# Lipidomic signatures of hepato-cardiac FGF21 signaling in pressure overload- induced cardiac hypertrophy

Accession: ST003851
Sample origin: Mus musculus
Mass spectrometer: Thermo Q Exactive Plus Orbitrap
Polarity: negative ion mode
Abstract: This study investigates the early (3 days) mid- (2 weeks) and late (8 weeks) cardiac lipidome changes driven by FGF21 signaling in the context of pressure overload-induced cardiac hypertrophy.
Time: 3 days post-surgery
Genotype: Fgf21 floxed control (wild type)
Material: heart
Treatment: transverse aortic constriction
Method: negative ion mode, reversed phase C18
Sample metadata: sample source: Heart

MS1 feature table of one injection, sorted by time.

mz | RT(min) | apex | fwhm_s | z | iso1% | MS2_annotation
340.9408 | 16.98 | 6.0e5 | 14 | 1 | 25 |
219.8747 | 17.08 | 4.7e5 | 6 | - | - |
163.8391 | 17.23 | 1.4e6 | 5 | - | - |
219.8747 | 17.23 | 9.3e5 | 4 | - | - |
220.8868 | 17.23 | 6.6e5 | 5 | - | - |
189.8605 | 17.23 | 5.8e5 | 5 | - | - |
222.8839 | 17.23 | 5.0e5 | 4 | - | - |
168.8351 | 17.23 | 4.9e5 | 7 | - | - |
247.8922 | 17.23 | 4.7e5 | 43 | - | - |
167.8333 | 17.23 | 4.7e5 | 5 | - | - |
194.8525 | 17.23 | 4.1e5 | 5 | - | - |
234.8196 | 17.23 | 4.0e5 | 5 | - | - |
243.8993 | 17.25 | 9.3e6 | 58 | - | - |
245.8946 | 17.25 | 3.6e6 | 53 | - | - |
190.8583 | 17.25 | 3.2e6 | 5 | - | - |
192.8554 | 17.25 | 2.1e6 | 5 | - | - |
216.8798 | 17.25 | 1.5e6 | 6 | - | - |
165.8362 | 17.25 | 1.4e6 | 5 | - | - |
258.9009 | 17.25 | 1.0e6 | 10 | - | - |
170.8321 | 17.25 | 7.5e5 | 7 | - | - |
340.9408 | 17.25 | 6.0e5 | 7 | 1 | 24 |
172.8291 | 17.25 | 4.3e5 | 6 | 1 | 10 |
218.8753 | 17.25 | 4.1e5 | 5 | - | - |
191.8576 | 17.25 | 3.1e5 | 5 | - | - |
220.8724 | 17.25 | 2.8e5 | 5 | - | - |
195.8100 | 17.30 | 3.0e5 | 21 | - | - |
220.8868 | 17.37 | 7.6e5 | 4 | - | - |
222.8839 | 17.37 | 4.6e5 | 4 | - | - |
197.8071 | 17.41 | 6.0e5 | 11 | - | - |
219.8747 | 17.53 | 4.4e5 | 5 | - | - |
212.9102 | 17.67 | 4.5e5 | 47 | - | - |
192.8554 | 17.82 | 4.6e5 | 13 | - | - |
1258.1259 | 18.40 | 3.1e5 | 3 | 1 | 110 |
220.8869 | 18.75 | 3.1e5 | 5 | - | - |
325.1850 | 18.76 | 6.0e5 | 76 | 1 | 19 | C18H29O3S-
197.8072 | 18.82 | 2.4e6 | 60 | - | - |
195.8101 | 18.82 | 1.9e6 | 60 | - | - |
199.8042 | 18.82 | 1.1e6 | 60 | - | - |
311.1693 | 18.82 | 4.8e5 | 78 | - | - | C17H27O3S-
339.2006 | 18.84 | 3.5e5 | 69 | 1 | 21 |
170.8322 | 18.98 | 8.8e5 | 3 | - | - |
168.8352 | 18.98 | 5.6e5 | 3 | - | - |
172.8292 | 18.98 | 4.6e5 | 3 | - | - |
231.9314 | 18.98 | 3.8e5 | 18 | - | - |
248.9605 | 19.03 | 3.1e5 | 4 | - | - |
397.8896 | 19.05 | 3.7e5 | 8 | - | - |
174.9550 | 19.05 | 2.7e5 | 7 | - | - |
340.9407 | 19.11 | 5.1e5 | 16 | 1 | 22 |
287.9038 | 19.13 | 4.0e5 | 17 | - | - |
326.8888 | 19.13 | 3.1e5 | 13 | - | - |
258.9009 | 19.14 | 2.8e6 | 31 | - | - |
259.9010 | 19.14 | 6.6e5 | 6 | 1 | 8 |
215.8453 | 19.14 | 6.2e5 | 16 | - | - |
312.8367 | 19.14 | 4.1e5 | 13 | 1 | 24 |
212.9101 | 19.14 | 3.0e5 | 10 | - | - |
202.8562 | 19.15 | 4.3e5 | 14 | - | - |
